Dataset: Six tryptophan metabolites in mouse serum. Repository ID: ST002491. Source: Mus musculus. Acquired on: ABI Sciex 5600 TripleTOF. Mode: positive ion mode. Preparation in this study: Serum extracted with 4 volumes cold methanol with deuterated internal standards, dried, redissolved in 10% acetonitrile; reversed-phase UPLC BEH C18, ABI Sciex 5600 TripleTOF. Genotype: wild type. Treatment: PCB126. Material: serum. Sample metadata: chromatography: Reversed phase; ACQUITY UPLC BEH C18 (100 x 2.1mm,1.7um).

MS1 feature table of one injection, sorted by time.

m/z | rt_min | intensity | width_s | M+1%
241.142 | 12.83 | 5.0e3 | 10 | -
396.312 | 12.83 | 4.6e3 | 7 | -
350.254 | 12.87 | 4.5e3 | 10 | -
431.264 | 12.91 | 1.5e4 | 7 | 27
469.331 | 12.91 | 6.8e3 | 10 | 36
372.312 | 12.99 | 3.1e4 | 14 | -
415.212 | 13.07 | 3.0e5 | 10 | 30
437.194 | 13.07 | 1.8e5 | 10 | 28
432.238 | 13.07 | 4.4e4 | 7 | 31
460.270 | 13.07 | 2.3e4 | 10 | 31
851.398 | 13.07 | 1.6e4 | 7 | 52
453.168 | 13.07 | 1.2e4 | 7 | 27
281.139 | 13.07 | 5.2e3 | 10 | -
302.306 | 13.07 | 3.4e3 | 10 | -
399.330 | 13.11 | 6.4e3 | 7 | -
337.234 | 13.11 | 5.0e3 | 38 | -
588.366 | 13.11 | 4.1e3 | 10 | 40
273.167 | 13.11 | 2.6e3 | 176 | -
167.070 | 13.11 | 2.4e3 | 12 | -
447.293 | 13.11 | 2.3e3 | 88 | -
445.280 | 13.15 | 4.0e4 | 7 | -
195.102 | 13.15 | 4.0e3 | 12 | -
516.307 | 13.19 | 4.3e3 | 12 | -
448.342 | 13.23 | 7.4e3 | 10 | -
492.309 | 13.23 | 6.3e3 | 14 | -
337.105 | 13.27 | 1.7e4 | 7 | -
385.235 | 13.31 | 2.6e3 | 21 | -
441.336 | 13.35 | 7.7e3 | 12 | 48
452.313 | 13.35 | 3.2e3 | 12 | -
380.256 | 13.39 | 6.2e4 | 10 | 21
402.238 | 13.39 | 4.2e3 | 7 | -
357.279 | 13.39 | 3.1e3 | 10 | -
269.211 | 13.39 | 2.9e3 | 10 | -
362.246 | 13.39 | 2.5e3 | 7 | -
400.343 | 13.43 | 7.5e4 | 7 | 26
468.308 | 13.46 | 2.5e5 | 10 | 21
500.277 | 13.46 | 1.7e5 | 7 | 29
490.290 | 13.46 | 3.7e4 | 10 | -
476.277 | 13.46 | 1.5e4 | 12 | 27
522.259 | 13.46 | 1.3e4 | 10 | -
542.323 | 13.50 | 1.2e6 | 10 | 34
564.306 | 13.50 | 1.5e5 | 10 | 32
299.626 | 13.50 | 1.1e4 | 10 | -
290.639 | 13.50 | 9.6e3 | 12 | -
300.625 | 13.50 | 4.5e3 | 12 | -
282.651 | 13.50 | 3.5e3 | 12 | -
524.312 | 13.50 | 3.5e3 | 19 | -
553.309 | 13.50 | 3.3e3 | 7 | -
558.317 | 13.50 | 3.1e3 | 12 | -
598.242 | 13.50 | 2.9e3 | 12 | -
518.324 | 13.54 | 2.0e5 | 12 | 29
530.325 | 13.54 | 8.3e3 | 14 | -
430.889 | 13.54 | 7.7e3 | 12 | -
338.342 | 13.54 | 5.8e3 | 45 | 26
657.476 | 13.54 | 3.7e3 | 17 | -
528.374 | 13.54 | 3.6e3 | 26 | -
600.436 | 13.54 | 3.4e3 | 55 | -
389.251 | 13.54 | 3.2e3 | 50 | -
571.389 | 13.54 | 3.1e3 | 17 | -
426.307 | 13.54 | 2.9e3 | 21 | 34
716.516 | 13.54 | 2.5e3 | 17 | -
493.311 | 13.54 | 2.5e3 | 14 | -
771.513 | 13.54 | 2.4e3 | 12 | -
387.235 | 13.54 | 2.3e3 | 40 | -
540.305 | 13.58 | 4.6e4 | 10 | 38
382.272 | 13.58 | 2.5e4 | 10 | -
506.324 | 13.58 | 9.4e3 | 14 | 36
437.194 | 13.58 | 5.1e3 | 7 | -
569.389 | 13.58 | 3.5e3 | 107 | -
512.335 | 13.62 | 8.7e4 | 10 | 29
535.320 | 13.62 | 4.7e3 | 7 | -
699.484 | 13.62 | 2.8e3 | 14 | -
570.389 | 13.62 | 2.6e3 | 116 | -
483.353 | 13.62 | 2.3e3 | 100 | -
495.326 | 13.66 | 4.4e5 | 7 | 16
516.305 | 13.66 | 1.8e5 | 7 | 26
987.638 | 13.66 | 5.2e4 | 10 | -
452.278 | 13.66 | 2.1e4 | 10 | -
597.421 | 13.66 | 1.3e4 | 14 | 31
266.639 | 13.66 | 9.4e3 | 7 | -
596.247 | 13.66 | 3.8e3 | 17 | -
449.326 | 13.66 | 2.7e3 | 12 | -
616.230 | 13.66 | 2.3e3 | 10 | -
494.323 | 13.70 | 8.1e5 | 10 | -
476.312 | 13.70 | 6.4e3 | 7 | -
688.344 | 13.70 | 4.6e3 | 7 | -
686.473 | 13.70 | 4.6e3 | 21 | -
542.389 | 13.70 | 3.7e3 | 14 | -
500.376 | 13.70 | 2.4e3 | 21 | -
556.338 | 13.74 | 6.3e3 | 10 | -
583.404 | 13.74 | 4.9e3 | 64 | -
277.215 | 13.74 | 3.8e3 | 12 | -
467.320 | 13.74 | 3.8e3 | 29 | -
573.409 | 13.74 | 3.7e3 | 12 | -
641.447 | 13.74 | 3.1e3 | 121 | -
440.322 | 13.74 | 3.0e3 | 12 | -
658.474 | 13.74 | 2.4e3 | 40 | -
431.314 | 13.78 | 7.0e3 | 7 | -
280.149 | 13.78 | 4.7e3 | 24 | -
541.395 | 13.78 | 4.1e3 | 36 | -
526.292 | 13.82 | 1.0e6 | 10 | 35
548.273 | 13.82 | 4.8e4 | 10 | -
508.284 | 13.82 | 8.9e3 | 7 | -
584.370 | 13.82 | 8.1e3 | 7 | -
521.198 | 13.82 | 5.3e3 | 12 | -
584.333 | 13.82 | 5.0e3 | 21 | -
295.657 | 13.82 | 4.8e3 | 12 | -
600.431 | 13.82 | 3.9e3 | 19 | -
655.426 | 13.82 | 3.9e3 | 140 | -
558.798 | 13.82 | 3.3e3 | 19 | -
395.265 | 13.82 | 2.8e3 | 55 | -
568.338 | 13.86 | 3.2e6 | 7 | 30
590.321 | 13.86 | 1.8e5 | 7 | 37
482.323 | 13.86 | 1.4e5 | 10 | 27
312.633 | 13.86 | 1.6e4 | 12 | -
671.438 | 13.86 | 1.6e4 | 17 | -
303.647 | 13.86 | 1.1e4 | 7 | -
544.339 | 13.90 | 1.9e6 | 10 | 30
502.292 | 13.90 | 3.3e5 | 10 | 30
478.293 | 13.90 | 2.5e5 | 7 | 28
566.322 | 13.90 | 9.6e4 | 10 | 31
560.296 | 13.90 | 1.8e4 | 12 | 48
524.275 | 13.90 | 1.3e4 | 12 | -
820.967 | 13.90 | 7.1e3 | 14 | -
572.296 | 13.90 | 7.1e3 | 14 | 53
300.633 | 13.90 | 5.3e3 | 14 | -
555.324 | 13.90 | 2.3e3 | 10 | -
520.339 | 13.94 | 5.2e6 | 10 | 42
518.691 | 13.94 | 4.3e4 | 14 | -
997.628 | 13.94 | 2.4e4 | 12 | 51
502.329 | 13.94 | 1.5e4 | 14 | -
412.210 | 13.94 | 5.6e3 | 19 | -
468.236 | 13.94 | 5.1e3 | 17 | -
558.292 | 13.94 | 3.9e3 | 12 | -
802.993 | 13.94 | 3.5e3 | 14 | 82
542.322 | 13.98 | 2.8e5 | 12 | 30
548.300 | 13.98 | 3.8e4 | 17 | 66
623.439 | 13.98 | 3.7e4 | 10 | -
807.967 | 13.98 | 2.5e4 | 7 | 95
288.633 | 13.98 | 2.1e4 | 10 | 34
539.314 | 13.98 | 2.1e4 | 10 | 62
279.647 | 13.98 | 1.3e4 | 14 | -
798.980 | 13.98 | 1.2e4 | 14 | 73
289.631 | 13.98 | 8.7e3 | 17 | -
547.301 | 13.98 | 8.2e3 | 19 | -
790.991 | 13.98 | 7.0e3 | 14 | -
271.657 | 13.98 | 6.8e3 | 19 | -
531.825 | 13.98 | 6.5e3 | 14 | 84
287.633 | 13.98 | 5.2e3 | 21 | -
534.332 | 13.98 | 5.0e3 | 17 | -
483.350 | 13.98 | 3.8e3 | 26 | -
622.262 | 13.98 | 3.0e3 | 14 | -
576.262 | 13.98 | 2.6e3 | 12 | -
562.350 | 14.02 | 8.3e3 | 10 | -
524.371 | 14.02 | 5.4e3 | 36 | -
409.280 | 14.02 | 2.8e3 | 83 | -
528.308 | 14.06 | 9.0e4 | 7 | 32
628.432 | 14.06 | 3.4e3 | 93 | -
321.240 | 14.06 | 3.1e3 | 14 | -
657.478 | 14.06 | 2.9e3 | 74 | -
293.198 | 14.06 | 2.9e3 | 40 | -
553.359 | 14.06 | 2.7e3 | 38 | -
570.355 | 14.10 | 3.7e5 | 7 | 50
508.339 | 14.10 | 1.3e5 | 10 | 33
547.358 | 14.10 | 5.2e4 | 10 | -
281.249 | 14.10 | 5.5e3 | 17 | -
496.339 | 14.14 | 2.4e6 | 7 | 32
991.672 | 14.14 | 2.8e5 | 7 | -
518.322 | 14.14 | 2.2e5 | 10 | 29
494.769 | 14.14 | 1.9e4 | 10 | -
267.647 | 14.14 | 1.2e4 | 7 | -
297.148 | 14.14 | 8.2e3 | 7 | -
507.326 | 14.14 | 7.2e3 | 7 | -
240.098 | 14.14 | 5.2e3 | 12 | -
511.346 | 14.14 | 4.4e3 | 48 | -
313.273 | 14.14 | 3.3e3 | 7 | -
598.263 | 14.14 | 3.0e3 | 31 | -
641.438 | 14.14 | 2.5e3 | 19 | -
586.311 | 14.18 | 4.4e3 | 14 | -
512.349 | 14.18 | 4.0e3 | 55 | -
536.299 | 14.18 | 3.8e3 | 24 | -
569.385 | 14.18 | 3.6e3 | 24 | -
670.439 | 14.18 | 3.6e3 | 19 | -
484.349 | 14.18 | 3.3e3 | 19 | -
611.400 | 14.18 | 3.2e3 | 112 | -
270.279 | 14.18 | 2.8e3 | 14 | -
275.133 | 14.18 | 2.6e3 | 24 | -
365.136 | 14.22 | 1.2e4 | 7 | -
319.223 | 14.22 | 2.5e3 | 14 | -
504.308 | 14.26 | 5.7e4 | 14 | 24
284.295 | 14.26 | 2.7e3 | 10 | -
546.355 | 14.30 | 1.6e6 | 7 | 32
568.338 | 14.30 | 2.1e5 | 7 | 33
301.642 | 14.30 | 1.4e4 | 7 | -
686.480 | 14.30 | 3.0e3 | 40 | -
454.293 | 14.34 | 2.0e5 | 7 | 24
599.440 | 14.34 | 2.9e4 | 14 | 41
476.276 | 14.34 | 1.2e4 | 12 | -
313.144 | 14.34 | 8.4e3 | 24 | -
549.307 | 14.34 | 6.4e3 | 14 | -
